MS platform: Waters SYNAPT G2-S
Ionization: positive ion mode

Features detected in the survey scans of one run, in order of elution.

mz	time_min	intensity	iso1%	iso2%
161.095	3.49	8.8e1	-	-
169.907	3.50	1.6e2	-	-
91.054	3.50	1.0e2	-	-
191.941	3.51	3.3e2	-	-
99.968	3.51	2.9e2	-	-
307.858	3.51	2.0e2	-	-
161.011	3.51	2.0e2	-	-
219.055	3.51	1.4e2	-	-
102.953	3.51	1.4e2	-	-
158.960	3.53	4.7e2	-	-
246.856	3.53	3.3e2	-	-
208.942	3.53	2.7e2	-	-
104.008	3.56	3.9e2	-	-
262.856	3.56	1.4e2	-	-
114.970	3.56	1.2e2	-	-
244.865	3.56	1.2e2	-	-
94.965	3.58	1.5e2	-	-
136.074	3.58	1.4e2	-	-
177.957	3.58	1.3e2	-	-
194.950	3.58	1.3e2	-	-
100.956	3.59	3.9e2	-	-
124.955	3.59	1.4e2	-	-
192.940	3.59	1.4e2	-	-
347.812	3.59	1.2e2	-	-
118.086	3.61	2.6e2	-	-
105.033	3.61	1.7e2	-	-
169.904	3.61	9.5e1	-	-
96.970	3.61	9.2e1	-	-
138.963	3.62	2.3e2	-	-
135.079	3.62	1.1e2	-	-
166.956	3.64	3.3e2	-	-
247.889	3.64	1.2e2	-	-
80.945	3.64	1.1e2	-	-
152.902	3.64	1.1e2	-	-
70.941	3.64	9.1e1	-	-
301.073	3.65	1.4e2	-	-
131.081	3.65	1.1e2	-	-
150.912	3.66	2.5e2	-	-
149.022	3.66	2.5e2	-	-
112.967	3.66	7.3e1	-	-
98.983	3.67	2.3e2	-	-
184.882	3.67	2.1e2	-	-
241.479	3.67	1.6e2	-	-
258.884	3.68	3.0e2	-	-
429.039	3.68	1.9e2	-	-
155.973	3.68	1.7e2	-	-
141.983	3.68	1.7e2	-	-
207.984	3.68	1.2e2	-	-
191.141	3.70	1.2e2	-	-
183.113	3.70	2.7e2	-	-
101.964	3.70	1.7e2	-	-
219.934	3.70	1.6e2	-	-
199.178	3.70	1.4e2	-	-
161.095	3.71	1.2e2	-	-
219.896	3.71	1.1e2	-	-
246.859	3.72	3.5e2	-	-
111.967	3.72	2.9e2	-	-
218.927	3.73	3.5e2	-	-
348.068	3.73	1.8e2	-	-
94.965	3.73	1.4e2	-	-
120.011	3.73	1.2e2	-	-
195.122	3.73	9.1e1	-	-
208.941	3.76	2.2e2	-	-
152.056	3.76	1.5e2	-	-
80.945	3.76	1.4e2	-	-
114.983	3.76	1.2e2	-	-
481.946	3.76	8.9e1	-	-
173.077	3.77	3.1e2	-	-
268.906	3.77	2.0e2	-	-
124.955	3.77	1.4e2	-	-
218.864	3.77	1.4e2	-	-
395.670	3.77	9.0e1	-	-
135.992	3.77	8.5e1	-	-
176.983	3.77	2.4e2	-	-
192.940	3.77	1.9e2	-	-
232.473	3.77	1.7e2	-	-
93.974	3.77	1.3e2	-	-
261.489	3.77	1.3e2	-	-
236.936	3.78	2.9e2	-	-
625.137	3.78	1.6e2	-	-
78.984	3.78	1.5e2	-	-
217.102	3.78	1.5e2	-	-
186.922	3.78	1.4e2	-	-
179.987	3.78	1.4e2	-	-
165.982	3.78	1.3e2	-	-
136.930	3.78	5.5e2	-	-
118.086	3.78	2.0e2	-	-
114.969	3.78	1.6e2	-	-
246.862	3.79	3.2e2	-	-
169.904	3.79	1.6e2	-	-
218.923	3.79	1.4e2	-	-
161.093	3.79	1.1e2	-	-
112.050	3.79	7.6e1	-	-
268.910	3.80	2.5e2	-	-
181.985	3.80	1.6e2	-	-
234.932	3.80	1.5e2	-	-
219.052	3.80	1.4e2	-	-
177.954	3.80	1.4e2	-	-
201.889	3.80	1.1e2	-	-
260.932	3.80	1.0e2	-	-
157.082	3.80	9.4e1	-	-
295.830	3.80	8.1e1	-	-
116.975	3.81	2.4e2	-	-
138.970	3.81	1.9e2	-	-
179.061	3.81	1.5e2	-	-
220.932	3.81	1.3e2	-	-
280.871	3.81	1.2e2	-	-
117.959	3.81	9.1e1	-	-
201.885	3.81	2.8e2	-	-
319.949	3.81	1.8e2	-	-
191.916	3.81	8.4e1	-	-
114.965	3.82	4.0e2	-	-
143.957	3.82	2.2e2	-	-
413.264	3.82	1.3e2	-	-
210.932	3.84	1.3e2	-	-
181.923	3.84	1.1e2	-	-
241.479	3.85	2.3e2	-	-
217.103	3.85	1.5e2	-	-
113.940	3.85	1.2e2	-	-
304.890	3.85	8.7e1	-	-
145.930	3.87	2.7e2	-	-
131.928	3.87	2.3e2	-	-
429.030	3.87	1.7e2	-	-
187.921	3.87	1.4e2	-	-
152.902	3.87	1.4e2	-	-
98.985	3.87	1.0e2	-	-
408.788	3.87	7.0e1	-	-
246.859	3.88	3.5e2	-	-
165.911	3.88	2.2e2	-	-
80.944	3.88	8.3e1	-	-
232.943	3.88	6.8e1	-	-
214.915	3.89	4.1e2	-	-
122.060	3.89	1.6e2	-	-
139.962	3.90	2.6e2	-	-
98.972	3.90	2.5e2	-	-
191.141	3.90	2.2e2	-	-
134.942	3.90	1.6e2	-	-
130.966	3.90	6.0e2	-	-
429.235	3.90	1.3e2	-	-
112.966	3.90	1.1e2	-	-
218.864	3.91	1.6e2	-	-
270.883	3.91	1.3e2	-	-
275.884	3.91	1.0e2	-	-
242.884	3.91	9.3e1	-	-
115.978	3.91	9.2e1	-	-
110.959	3.91	8.1e1	-	-
209.935	3.91	7.2e1	-	-
102.012	3.91	4.1e2	-	-
114.962	3.91	2.6e2	-	-
183.111	3.91	2.4e2	-	-
184.920	3.91	1.5e2	-	-
114.947	3.91	8.3e1	-	-
237.938	3.91	6.7e1	-	-
208.941	3.93	4.4e2	-	-
130.007	3.93	2.1e2	-	-
167.914	3.93	1.7e2	-	-
169.906	3.93	1.0e2	-	-
429.037	3.94	2.8e2	-	-
124.956	3.94	2.0e2	-	-
262.857	3.94	1.9e2	-	-
125.986	3.94	1.9e2	-	-
209.978	3.94	1.8e2	-	-
103.955	3.94	1.2e2	-	-
197.900	3.94	1.1e2	-	-
305.953	3.97	2.6e2	-	-
138.963	3.97	2.3e2	-	-
121.971	3.97	2.2e2	-	-
191.933	3.97	1.6e2	-	-
217.858	3.98	1.9e2	-	-
207.983	3.98	1.6e2	-	-
116.977	3.98	1.4e2	-	-
481.955	3.98	1.1e2	-	-
224.489	3.99	2.7e2	-	-
179.060	3.99	1.1e2	-	-
790.333	3.99	8.8e1	-	-
102.012	4.00	3.1e2	-	-
301.071	4.00	3.1e2	-	-
171.148	4.00	2.6e2	-	-
193.905	4.00	1.5e2	-	-
192.940	4.00	1.5e2	-	-
347.815	4.00	1.4e2	-	-
159.970	4.00	1.2e2	-	-
363.787	4.00	1.0e2	-	-
241.881	4.00	3.0e2	-	-
185.922	4.00	2.3e2	-	-
186.898	4.00	1.7e2	-	-
90.976	4.00	1.3e2	-	-
285.439	4.00	1.1e2	-	-
450.017	4.02	2.0e2	-	-
136.920	4.02	1.7e2	-	-
239.885	4.02	1.3e2	-	-
260.933	4.02	1.1e2	-	-
135.991	4.02	9.5e1	-	-
131.081	4.03	1.6e2	-	-
100.956	4.05	3.9e2	-	-
140.067	4.05	1.9e2	-	-
319.950	4.05	2.8e2	-	-
219.893	4.05	2.0e2	-	-
186.922	4.05	1.3e2	-	-
173.869	4.05	1.1e2	-	-
